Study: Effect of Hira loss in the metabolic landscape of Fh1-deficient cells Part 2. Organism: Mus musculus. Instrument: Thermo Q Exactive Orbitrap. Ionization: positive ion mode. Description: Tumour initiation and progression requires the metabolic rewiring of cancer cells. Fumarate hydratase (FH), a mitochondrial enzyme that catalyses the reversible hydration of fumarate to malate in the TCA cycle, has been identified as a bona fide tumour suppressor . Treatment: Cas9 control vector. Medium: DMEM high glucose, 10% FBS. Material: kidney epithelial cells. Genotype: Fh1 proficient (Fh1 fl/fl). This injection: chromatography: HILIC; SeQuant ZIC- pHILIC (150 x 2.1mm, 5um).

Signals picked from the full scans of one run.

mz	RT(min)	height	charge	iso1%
112.051	14.13	1.0e5	-	-
342.202	14.15	1.9e5	-	-
424.102	14.15	1.7e5	-	-
831.279	14.17	1.2e5	-	-
212.065	14.19	1.5e5	-	-
884.631	14.19	1.4e5	-	-
881.493	14.21	1.4e5	-	-
527.957	14.21	1.2e5	-	-
137.076	14.24	4.5e5	-	-
137.027	14.24	1.4e5	-	-
137.089	14.24	1.1e5	-	-
137.078	14.26	1.6e5	-	-
94.065	14.26	1.2e5	-	-
137.054	14.28	1.8e5	-	-
212.124	14.28	1.6e5	-	-
240.925	14.28	1.1e5	-	-
714.476	14.30	2.0e5	-	-
618.073	14.32	1.8e5	-	-
603.024	14.41	6.3e5	1	21
405.009	14.41	5.3e5	-	-
422.036	14.41	2.5e5	-	-
581.041	14.41	2.3e5	-	-
625.005	14.41	2.0e5	-	-
98.984	14.43	7.5e5	-	-
133.097	14.43	6.5e5	-	-
116.071	14.43	5.1e5	-	-
255.097	14.43	5.0e5	-	-
186.124	14.43	3.4e5	-	-
115.087	14.43	1.1e5	-	-
146.081	14.45	1.6e5	-	-
144.102	14.47	7.0e5	-	-
212.126	14.47	1.6e5	-	-
189.135	14.47	1.3e5	-	-
709.792	14.49	1.5e5	-	-
710.220	14.49	1.3e5	-	-
188.139	14.51	1.1e6	1	10
372.216	14.51	1.7e5	-	-
831.030	14.53	1.8e5	-	-
341.003	14.53	1.3e5	-	-
275.258	14.53	1.2e5	-	-
705.939	14.53	1.1e5	-	-
158.096	14.53	1.1e5	-	-
187.096	14.55	1.1e5	-	-
831.112	14.58	1.1e5	-	-
831.195	14.60	1.8e5	-	-
98.984	14.62	7.5e5	-	-
362.985	14.66	1.3e5	-	-
523.998	14.68	6.5e5	-	-
216.632	14.68	5.2e5	2	19
212.063	14.68	1.7e5	-	-
545.981	14.70	1.6e5	-	-
714.641	14.70	1.4e5	-	-
618.323	14.70	1.1e5	-	-
432.257	14.72	1.5e5	-	-
714.891	14.81	1.3e5	-	-
787.077	14.81	1.3e5	-	-
714.726	14.83	1.2e5	-	-
167.107	14.83	1.0e5	-	-
98.984	14.87	7.1e5	-	-
262.907	14.87	3.0e5	-	-
183.975	14.98	1.2e5	-	-
218.984	14.98	1.2e5	-	-
361.222	15.00	1.5e5	-	-
710.078	15.02	1.4e5	-	-
709.935	15.02	1.3e5	-	-
831.278	15.04	1.6e5	-	-
128.953	15.04	1.2e5	-	-
369.152	15.04	1.0e5	-	-
325.161	15.06	1.6e5	-	-
172.097	15.06	1.5e5	-	-
261.121	15.08	1.3e5	-	-
710.220	15.08	1.1e5	-	-
763.244	15.10	1.1e5	-	-
299.163	15.13	1.1e5	-	-
382.200	15.17	2.5e5	-	-
831.029	15.17	2.4e5	-	-
220.177	15.17	1.1e5	-	-
315.158	15.19	9.3e5	1	13
212.118	15.19	2.7e5	-	-
399.144	15.19	2.5e5	-	-
236.073	15.19	2.0e5	-	-
212.063	15.19	1.8e5	-	-
188.139	15.19	1.5e5	-	-
73.065	15.19	1.2e5	-	-
188.176	15.21	4.0e5	-	-
147.106	15.21	1.8e5	-	-
212.112	15.21	1.8e5	-	-
169.095	15.23	1.1e6	-	-
98.984	15.23	8.2e5	-	-
445.165	15.23	3.1e5	-	-
289.053	15.23	2.7e5	-	-
387.030	15.23	2.1e5	-	-
830.945	15.23	2.0e5	-	-
212.009	15.23	1.8e5	-	-
709.790	15.23	1.4e5	-	-
129.102	15.25	5.7e5	-	-
340.190	15.25	5.1e5	1	12
84.081	15.25	4.0e5	-	-
830.863	15.25	1.5e5	-	-
405.172	15.25	1.4e5	-	-
